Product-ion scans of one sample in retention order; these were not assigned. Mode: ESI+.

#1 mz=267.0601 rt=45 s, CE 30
60.0806	20
62.9816	100
155.8723	4
183.8796	5
249.2310	6
267.0605	70

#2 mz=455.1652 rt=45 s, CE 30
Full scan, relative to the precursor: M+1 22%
91.0607	4
102.0911	7
184.1706	11
211.2329	6
455.1654	100

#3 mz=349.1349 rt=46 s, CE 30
60.0808	16
62.9147	5
62.9817	26
76.0827	5
184.1693	32
185.1733	20
267.0603	100
268.0620	6
349.1342	35

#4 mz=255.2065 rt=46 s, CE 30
54.0272	12
99.0802	13
109.1010	14
111.0808	12
121.1022	16
123.1165	15
127.1135	11
155.1181	16
169.0467	23
237.1946	18
238.2181	28
255.2077	100

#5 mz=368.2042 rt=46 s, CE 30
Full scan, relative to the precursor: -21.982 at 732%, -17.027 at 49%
104.9916	22
184.1697	100
368.2091	64

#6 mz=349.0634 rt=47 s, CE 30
60.0810	4
184.1694	100
185.1728	23
267.0608	7

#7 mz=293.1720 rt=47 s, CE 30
107.0393	15
107.9980	17
123.0807	17
123.1168	37
193.1382	18
293.1739	100

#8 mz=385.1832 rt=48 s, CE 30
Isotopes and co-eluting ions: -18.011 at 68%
102.0909	17
150.0287	9
184.1703	11
216.1224	100

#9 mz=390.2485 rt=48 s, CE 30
82.0817	79
102.1112	72
120.1595	74
149.0235	83
258.1341	100

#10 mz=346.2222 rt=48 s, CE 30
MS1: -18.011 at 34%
60.0808	14
62.0595	13
88.1115	20
102.0912	90
119.9432	11
123.1166	22
145.0496	12
246.1335	39
334.0275	11
346.2241	100

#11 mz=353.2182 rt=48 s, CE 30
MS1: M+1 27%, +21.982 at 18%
69.0581	6
111.0111	5
123.0796	5
196.0714	23
199.8865	5
213.0994	26
253.1292	61
298.7459	5
353.2181	100

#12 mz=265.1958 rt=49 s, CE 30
59.0556	30
102.0914	44
123.1170	57
168.8764	32
193.1387	82
247.9811	35
265.1935	100

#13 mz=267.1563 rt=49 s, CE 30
60.0806	7
62.9815	4
89.0587	4
109.1012	4
225.7538	3
226.1558	3
250.2157	4
267.1562	100

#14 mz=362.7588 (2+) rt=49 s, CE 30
102.0911	61
123.1165	24
140.1431	11
202.1074	23
212.1644	13
220.1178	9
221.1206	11
284.1852	8
312.7150	37
313.2164	21
341.2430	11
362.7589	100
541.3491	26
585.3759	12

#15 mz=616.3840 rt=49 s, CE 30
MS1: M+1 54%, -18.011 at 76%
184.0735	29
202.1787	100
303.9183	20
309.0786	18
427.7906	22
468.1079	21

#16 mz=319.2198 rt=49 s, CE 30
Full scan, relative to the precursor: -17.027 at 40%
77.9086	11
102.0912	34
103.0942	15
113.0592	12
123.1173	11
190.1868	11
217.1259	15
218.1273	24
219.1305	15
293.3469	10
319.2226	100

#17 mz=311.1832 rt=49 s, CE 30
95.0858	32
311.1860	100

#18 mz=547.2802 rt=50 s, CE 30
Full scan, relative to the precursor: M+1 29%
133.0759	100

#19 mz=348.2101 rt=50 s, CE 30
60.0809	39
65.6206	39
80.4976	47
135.4466	38
163.7409	37
184.1709	68
185.1730	100
223.6139	43

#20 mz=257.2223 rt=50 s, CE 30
87.0797	32
99.0806	32
102.0908	56
111.0804	31
113.0959	60
123.1168	56
125.0965	40
127.0758	39
143.1069	30
158.1189	40
163.1486	35
171.1023	45
239.2156	33
257.2258	100

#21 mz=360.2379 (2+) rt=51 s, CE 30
88.0756	29
97.0650	5
102.0912	29
123.1167	11
184.1693	6
202.1077	12
212.1643	7
220.1176	100
312.7159	21
362.2504	10
362.7589	89
363.2611	7
541.3470	18
585.3818	6

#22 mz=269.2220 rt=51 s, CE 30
69.0699	47
89.0600	83
109.1017	46
123.0803	51
126.0907	100
133.0861	45
149.1324	76
155.1060	44
165.0903	46
168.1389	75
171.1513	42
183.1012	55
251.2059	38
252.1920	87

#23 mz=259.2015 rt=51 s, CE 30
86.0963	100
113.0609	39
123.1177	35
154.1586	67

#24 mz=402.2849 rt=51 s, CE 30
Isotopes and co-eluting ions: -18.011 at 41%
88.1116	54
97.0645	24
184.0743	31
262.2744	24
402.2844	100

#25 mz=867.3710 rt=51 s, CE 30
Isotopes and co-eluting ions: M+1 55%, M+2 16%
93.0710	3
142.9770	4
184.0734	20
426.1974	4
437.1943	9
453.1675	100
762.3667	4

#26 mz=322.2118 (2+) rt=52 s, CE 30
67.9945	47
98.8463	52
100.1119	89
102.0908	63
123.1169	100
137.7230	50
144.3575	53
149.5453	57
193.1377	90
215.1519	91
272.1701	55
392.1184	54

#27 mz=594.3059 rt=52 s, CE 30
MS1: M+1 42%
183.0916	100
184.0946	3

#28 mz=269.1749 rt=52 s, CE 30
89.0600	98
95.0857	80
111.0798	66
113.0598	72
121.1020	66
123.0805	72
123.1170	100
126.0917	87
137.0965	60
139.1120	69
151.1109	80
155.1066	69
251.1622	63
252.1874	90

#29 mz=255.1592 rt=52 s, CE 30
83.0854	84
109.1012	100
111.0437	77
111.0803	60
121.1013	63
123.1169	94
125.0962	68
127.1121	72
135.1166	79
153.1282	80
171.1016	49
177.1635	56
195.1378	66
237.1849	80

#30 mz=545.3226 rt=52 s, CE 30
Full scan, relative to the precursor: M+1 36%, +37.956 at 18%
82.5957	4
130.8250	5
131.1176	100
237.6785	5
403.2830	5

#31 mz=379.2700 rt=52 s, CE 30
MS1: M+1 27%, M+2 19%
69.0699	18
124.0862	7
181.0661	7
196.0717	21
213.0992	10
379.2703	100

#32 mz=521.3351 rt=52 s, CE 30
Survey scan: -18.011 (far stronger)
69.0298	91
88.1118	100
232.2442	89
279.7827	86
444.9162	90

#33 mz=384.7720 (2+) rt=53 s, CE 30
81.0698	4
102.0912	100
103.0945	5
123.1167	22
128.1066	4
184.1691	3
202.1073	11
234.1781	8
284.1855	9
384.7720	71
585.3748	54
586.3783	14

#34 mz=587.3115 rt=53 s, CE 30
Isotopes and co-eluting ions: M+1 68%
173.1072	100

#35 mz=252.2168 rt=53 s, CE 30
89.0599	100
90.0635	41
135.1171	39
224.0515	29
234.1856	32

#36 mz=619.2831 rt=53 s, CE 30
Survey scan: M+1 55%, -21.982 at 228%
164.0405	8
205.0543	4
205.0792	100

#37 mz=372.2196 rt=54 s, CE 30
60.0808	41
75.9785	28
88.1119	78
99.0446	30
102.0911	80
123.1170	100
193.1393	74
216.1223	57
265.1619	28
286.7807	31

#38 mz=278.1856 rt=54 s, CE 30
52.0003	43
53.9847	40
69.0702	47
115.0755	67
128.0717	39
149.0234	100
178.1447	64

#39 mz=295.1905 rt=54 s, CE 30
86.0224	7
123.1161	8
133.0645	58
137.0957	7
149.0233	85
213.0980	100
295.1887	50

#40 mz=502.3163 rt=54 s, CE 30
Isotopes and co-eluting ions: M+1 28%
88.1119	100

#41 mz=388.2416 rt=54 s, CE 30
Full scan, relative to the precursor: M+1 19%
88.1120	3
144.1021	4
184.1695	100
388.2376	3

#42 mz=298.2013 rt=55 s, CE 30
84.0807	56
162.1412	36
166.1609	41
298.2042	100

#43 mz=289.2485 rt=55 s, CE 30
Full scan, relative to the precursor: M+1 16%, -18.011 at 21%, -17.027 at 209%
135.1160	28
169.0856	64
195.1861	57
204.8736	29
213.1959	47
227.1268	35
289.2506	100

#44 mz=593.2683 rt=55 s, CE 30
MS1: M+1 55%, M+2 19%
74.4156	10
120.0803	10
128.6919	9
151.3879	9
179.0634	100

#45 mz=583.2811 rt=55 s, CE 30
64.2508	17
66.3735	18
105.2418	17
111.1134	16
117.3362	17
169.0757	100
179.6519	20

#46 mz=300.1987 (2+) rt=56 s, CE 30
81.0698	8
102.0911	83
123.1165	62
159.0648	17
176.0927	7
193.1384	100
193.6402	24
202.1066	19
216.1228	67
234.1776	9
300.1983	63
302.1959	43
324.2183	8
416.2271	29

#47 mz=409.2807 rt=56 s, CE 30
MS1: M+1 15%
89.9016	7
109.0653	7
196.0713	35
252.1346	23
253.1285	9
309.1917	46
312.8087	7
409.2814	100

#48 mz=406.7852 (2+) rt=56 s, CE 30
89.5898	15
102.0912	40
104.4343	11
146.1176	25
184.1697	20
189.9162	11
299.7969	16
356.7447	24
406.7831	100
585.3837	14
629.4062	15

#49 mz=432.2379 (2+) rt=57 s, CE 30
102.0913	29
119.0853	100
120.0887	63
121.0919	16
123.1165	16
135.0803	34
136.0835	27
202.1072	24
334.7286	23
376.2598	16
434.7812	31
435.2000	10
435.2838	16
485.2876	10

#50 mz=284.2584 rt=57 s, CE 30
154.8655	41
284.2585	100

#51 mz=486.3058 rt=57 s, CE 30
72.0807	99
88.1118	49
102.0908	40
124.1122	46
151.1990	37
253.9712	35
320.1667	41
423.3215	100

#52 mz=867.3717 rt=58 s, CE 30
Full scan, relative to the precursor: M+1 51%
184.0739	24
397.1084	5
437.1972	10
453.1676	100

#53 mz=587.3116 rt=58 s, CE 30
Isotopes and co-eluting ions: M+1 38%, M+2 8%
65.3320	5
113.7676	6
173.1072	100
174.1105	76
175.1139	18

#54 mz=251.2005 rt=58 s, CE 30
52.9205	36
81.0699	41
109.1014	75
111.0812	61
121.1014	63
123.0813	36
123.1165	40
135.1167	68
137.1326	44
149.1333	40
190.0760	40
191.1799	57
251.2037	100

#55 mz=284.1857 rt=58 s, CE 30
57.9856	44
284.1851	100

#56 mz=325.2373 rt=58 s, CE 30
103.9695	65
109.1011	96
151.1482	100
216.2029	70
325.2408	74

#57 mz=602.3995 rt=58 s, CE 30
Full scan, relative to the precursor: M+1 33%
87.8815	9
102.0913	30
103.0948	10
108.8951	9
184.0737	13
184.1690	18
185.1727	17
189.0489	13
216.1237	23
217.1273	18
299.2083	12
300.2016	9
502.3083	13
602.3987	100

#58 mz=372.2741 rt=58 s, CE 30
71.9046	26
88.1120	100
123.1173	31
156.0475	24
215.1179	32
251.8758	28
288.8507	28
372.2689	60

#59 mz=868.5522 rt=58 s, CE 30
102.0911	34
184.0732	31
184.1696	9
202.1075	16
284.1858	18
302.1975	6
385.2710	17
453.1669	24
454.1696	23
467.3491	7
485.2844	11
567.3619	8
668.4500	6
868.5518	100

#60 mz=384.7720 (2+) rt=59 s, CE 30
102.0911	44
123.1166	15
184.1693	7
193.1381	9
202.1076	9
234.1775	17
284.1848	6
284.6826	11
314.7126	7
334.7277	48
335.2293	16
384.7719	100
585.3747	24
586.3766	7

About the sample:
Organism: Caenorhabditis elegans
Instrument: Thermo Orbitrap ID-X Tribrid
Study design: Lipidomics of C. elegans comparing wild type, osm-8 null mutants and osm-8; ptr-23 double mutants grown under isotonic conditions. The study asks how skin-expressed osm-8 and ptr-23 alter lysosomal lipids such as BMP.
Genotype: osm-8(dr170) mutant
Time: day 1 adult
Method: positive mode lipidomics, C18
Material: whole worms (day 1 adults)
Medium: NGM plates with OP50, 51 mM NaCl
Data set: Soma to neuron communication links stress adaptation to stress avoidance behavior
